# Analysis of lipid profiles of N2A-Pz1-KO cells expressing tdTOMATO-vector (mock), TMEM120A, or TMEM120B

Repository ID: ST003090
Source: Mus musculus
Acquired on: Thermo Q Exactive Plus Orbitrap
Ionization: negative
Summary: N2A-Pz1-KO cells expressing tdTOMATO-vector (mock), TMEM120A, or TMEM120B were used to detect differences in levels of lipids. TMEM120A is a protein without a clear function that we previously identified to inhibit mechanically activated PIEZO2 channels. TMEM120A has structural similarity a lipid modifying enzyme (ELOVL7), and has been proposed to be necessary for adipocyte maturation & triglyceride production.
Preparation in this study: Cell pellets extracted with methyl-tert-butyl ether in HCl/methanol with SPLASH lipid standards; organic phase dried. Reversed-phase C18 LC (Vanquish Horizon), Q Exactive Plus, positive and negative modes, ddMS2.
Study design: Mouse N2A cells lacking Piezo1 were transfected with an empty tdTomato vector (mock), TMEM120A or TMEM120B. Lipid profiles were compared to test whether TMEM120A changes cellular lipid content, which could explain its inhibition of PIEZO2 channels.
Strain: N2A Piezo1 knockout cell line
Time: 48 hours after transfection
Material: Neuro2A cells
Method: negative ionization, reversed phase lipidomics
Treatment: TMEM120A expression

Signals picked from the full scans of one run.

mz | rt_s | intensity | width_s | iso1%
718.467 | 786 | 8.3e4 | 16 | 59
834.587 | 786 | 6.2e4 | 7 | -
988.798 | 786 | 5.9e4 | 8 | -
833.576 | 786 | 5.1e4 | 17 | -
427.360 | 786 | 4.9e4 | 3 | -
700.502 | 787 | 3.6e5 | 14 | -
549.524 | 787 | 1.9e5 | 11 | 45
928.552 | 787 | 1.0e5 | 6 | 78
409.369 | 787 | 9.4e4 | 11 | -
479.323 | 787 | 8.9e4 | 26 | -
513.358 | 787 | 5.4e4 | 7 | -
740.501 | 787 | 2.9e5 | 9 | 48
840.570 | 787 | 9.9e4 | 6 | -
851.564 | 787 | 7.7e4 | 12 | -
318.904 | 787 | 6.2e4 | 19 | -
752.539 | 787 | 6.2e4 | 5 | -
610.505 | 787 | 5.3e4 | 11 | -
690.509 | 788 | 8.9e4 | 9 | -
934.298 | 788 | 7.7e4 | 13 | -
614.537 | 788 | 6.3e4 | 12 | -
315.229 | 788 | 5.1e4 | 20 | -
229.969 | 788 | 4.9e4 | 10 | -
897.589 | 788 | 2.0e5 | 10 | -
768.524 | 788 | 1.2e5 | 8 | -
650.404 | 788 | 8.3e4 | 30 | -
691.440 | 788 | 7.6e4 | 15 | -
732.483 | 788 | 5.3e4 | 10 | -
826.562 | 789 | 3.6e5 | 26 | 57
795.649 | 789 | 1.0e5 | 8 | -
743.503 | 789 | 8.1e4 | 10 | -
365.333 | 789 | 5.8e4 | 10 | -
733.539 | 789 | 1.1e5 | 10 | -
241.145 | 789 | 6.8e4 | 45 | -
747.499 | 789 | 6.0e4 | 7 | -
906.607 | 790 | 1.1e5 | 7 | 53
734.462 | 790 | 1.1e5 | 11 | -
878.659 | 790 | 1.1e5 | 8 | -
969.613 | 790 | 9.9e4 | 5 | 58
288.998 | 790 | 7.1e4 | 25 | -
257.239 | 790 | 6.8e4 | 4 | -
920.565 | 790 | 5.4e4 | 10 | -
688.537 | 790 | 1.1e5 | 5 | -
832.573 | 790 | 1.0e5 | 11 | -
634.409 | 790 | 5.7e4 | 5 | -
690.436 | 791 | 1.8e5 | 16 | -
827.582 | 791 | 1.3e5 | 11 | -
801.550 | 791 | 1.1e5 | 15 | -
828.567 | 791 | 8.3e4 | 8 | -
253.144 | 791 | 7.2e4 | 44 | -
313.078 | 791 | 5.8e4 | 11 | -
241.020 | 791 | 5.1e4 | 6 | -
772.552 | 791 | 3.1e5 | 13 | 46
767.522 | 791 | 2.9e5 | 18 | -
694.504 | 791 | 2.6e5 | 10 | 48
1191.773 | 791 | 1.7e5 | 8 | 71
606.377 | 791 | 1.0e5 | 9 | -
947.579 | 791 | 1.0e5 | 10 | -
701.504 | 791 | 9.3e4 | 12 | -
425.344 | 791 | 6.6e4 | 7 | -
267.160 | 791 | 6.3e4 | 4 | -
735.465 | 791 | 5.1e4 | 7 | -
572.472 | 792 | 1.5e5 | 7 | -
892.532 | 792 | 8.3e4 | 7 | -
735.538 | 792 | 6.3e4 | 7 | -
316.907 | 792 | 5.6e4 | 10 | -
694.431 | 792 | 5.1e4 | 6 | -
879.663 | 792 | 4.8e4 | 9 | -
250.145 | 792 | 1.9e5 | 6 | -
257.240 | 792 | 9.7e4 | 9 | -
717.513 | 792 | 8.2e4 | 5 | -
848.548 | 792 | 5.8e4 | 9 | -
717.616 | 792 | 5.5e4 | 10 | -
818.497 | 792 | 5.1e4 | 3 | -
862.242 | 792 | 4.6e4 | 4 | -
901.583 | 793 | 3.1e5 | 11 | 56
544.450 | 793 | 1.9e5 | 8 | 41
851.567 | 793 | 8.4e4 | 16 | -
794.593 | 793 | 6.3e4 | 12 | -
283.228 | 793 | 5.6e4 | 18 | -
668.456 | 793 | 5.1e4 | 6 | -
734.535 | 793 | 6.6e4 | 5 | -
746.347 | 793 | 6.1e4 | 8 | -
797.554 | 793 | 5.8e4 | 15 | -
460.330 | 794 | 2.8e5 | 11 | 19
412.285 | 794 | 8.2e4 | 18 | -
933.287 | 794 | 4.6e4 | 4 | -
425.363 | 794 | 2.1e5 | 10 | 32
662.476 | 794 | 1.6e5 | 12 | 46
860.546 | 794 | 1.4e5 | 15 | -
1102.217 | 794 | 7.6e4 | 3 | -
687.498 | 794 | 7.1e4 | 12 | -
508.473 | 794 | 5.6e4 | 4 | -
782.640 | 794 | 4.9e4 | 4 | -
995.589 | 794 | 4.8e4 | 7 | -
853.583 | 795 | 3.4e5 | 18 | -
633.486 | 795 | 2.9e5 | 13 | 47
724.501 | 795 | 2.5e5 | 11 | -
794.541 | 795 | 2.0e5 | 14 | -
722.535 | 795 | 1.6e5 | 11 | -
648.388 | 795 | 7.9e4 | 9 | -
1014.813 | 795 | 7.8e4 | 11 | -
932.623 | 795 | 6.7e4 | 11 | -
742.335 | 795 | 6.5e4 | 10 | -
786.512 | 795 | 6.1e4 | 13 | -
470.421 | 795 | 6.0e4 | 7 | -
1114.723 | 795 | 1.8e5 | 7 | 144
382.377 | 795 | 1.8e5 | 14 | -
515.389 | 795 | 1.2e5 | 15 | 38
720.519 | 795 | 8.9e4 | 12 | -
211.134 | 795 | 7.7e4 | 7 | -
934.581 | 795 | 6.7e4 | 9 | -
475.030 | 795 | 5.3e4 | 4 | -
467.006 | 795 | 5.0e4 | 17 | -
795.540 | 797 | 5.9e4 | 15 | -
229.969 | 797 | 4.9e4 | 4 | -
874.573 | 797 | 2.6e5 | 12 | -
764.604 | 797 | 2.4e5 | 8 | -
768.514 | 797 | 1.5e5 | 11 | -
632.393 | 797 | 8.4e4 | 10 | -
972.592 | 798 | 1.5e5 | 13 | 52
716.525 | 798 | 1.5e5 | 9 | 50
804.568 | 798 | 1.0e5 | 11 | -
492.889 | 798 | 5.6e4 | 9 | -
473.282 | 798 | 8.3e4 | 31 | -
284.259 | 798 | 8.1e4 | 11 | -
789.848 | 798 | 4.9e4 | 10 | -
763.600 | 799 | 3.0e5 | 11 | -
712.493 | 799 | 2.5e5 | 16 | -
723.538 | 799 | 7.4e4 | 10 | -
678.473 | 799 | 6.0e4 | 18 | -
760.555 | 799 | 6.0e4 | 7 | -
225.150 | 799 | 4.7e4 | 3 | -
971.588 | 799 | 2.8e5 | 13 | -
954.570 | 799 | 1.2e5 | 11 | 59
660.505 | 799 | 1.2e5 | 16 | -
1116.228 | 799 | 8.8e4 | 9 | -
575.411 | 799 | 7.7e4 | 9 | -
534.488 | 799 | 7.7e4 | 8 | -
854.302 | 799 | 7.5e4 | 8 | -
986.500 | 799 | 5.6e4 | 6 | -
592.434 | 799 | 5.5e4 | 9 | -
775.599 | 800 | 2.6e5 | 13 | 66
769.235 | 800 | 1.5e5 | 8 | -
286.000 | 800 | 5.3e4 | 5 | -
714.436 | 800 | 5.0e4 | 6 | -
795.260 | 800 | 4.7e4 | 4 | -
836.606 | 800 | 4.7e4 | 5 | -
980.586 | 800 | 7.3e4 | 11 | -
986.783 | 800 | 5.2e4 | 7 | -
351.327 | 801 | 2.8e5 | 12 | 23
874.593 | 801 | 1.4e5 | 8 | -
713.497 | 801 | 9.6e4 | 21 | -
763.461 | 801 | 8.8e4 | 9 | -
467.447 | 801 | 5.7e4 | 10 | -
858.552 | 801 | 5.5e4 | 15 | -
220.027 | 801 | 4.8e4 | 5 | -
761.957 | 801 | 4.0e5 | 16 | -
1127.730 | 801 | 1.8e5 | 6 | 98
759.557 | 801 | 1.2e5 | 11 | -
694.469 | 801 | 1.1e5 | 11 | 69
609.902 | 801 | 7.5e4 | 32 | -
776.264 | 801 | 5.4e4 | 12 | -
853.604 | 802 | 1.9e5 | 17 | -
650.440 | 802 | 1.4e5 | 16 | -
774.537 | 802 | 9.3e4 | 9 | -
933.131 | 802 | 7.2e4 | 6 | 77
477.358 | 802 | 6.0e4 | 13 | -
879.598 | 802 | 2.1e5 | 12 | -
1136.725 | 802 | 1.4e5 | 16 | 40
770.498 | 802 | 1.1e5 | 12 | -
483.348 | 802 | 7.9e4 | 10 | -
884.566 | 802 | 4.7e4 | 4 | -
762.459 | 803 | 3.6e5 | 13 | -
1141.240 | 803 | 1.2e5 | 8 | 76
768.294 | 803 | 6.0e4 | 9 | -
580.494 | 803 | 5.9e4 | 10 | -
267.144 | 803 | 5.7e4 | 9 | -
1040.829 | 803 | 5.4e4 | 5 | -
523.020 | 803 | 5.1e4 | 10 | -
981.589 | 803 | 4.7e4 | 5 | -
852.601 | 803 | 3.2e5 | 18 | -
659.502 | 803 | 2.5e5 | 15 | -
677.505 | 803 | 1.3e5 | 13 | -
839.624 | 803 | 7.3e4 | 4 | -
1014.530 | 803 | 5.1e4 | 8 | -
777.606 | 803 | 5.1e4 | 7 | -
516.393 | 803 | 4.7e4 | 6 | -
922.581 | 804 | 2.2e5 | 8 | 43
736.557 | 804 | 9.2e4 | 6 | -
656.526 | 804 | 7.2e4 | 10 | -
698.441 | 804 | 6.6e4 | 10 | -
255.160 | 804 | 4.9e4 | 6 | -
771.501 | 804 | 4.9e4 | 8 | -
833.573 | 804 | 1.0e5 | 9 | -
1140.737 | 804 | 1.0e5 | 7 | -
750.454 | 804 | 8.7e4 | 4 | -
874.338 | 805 | 6.1e4 | 9 | -
1142.243 | 805 | 5.3e4 | 7 | -
838.621 | 805 | 1.6e5 | 11 | -
753.577 | 805 | 1.2e5 | 9 | -
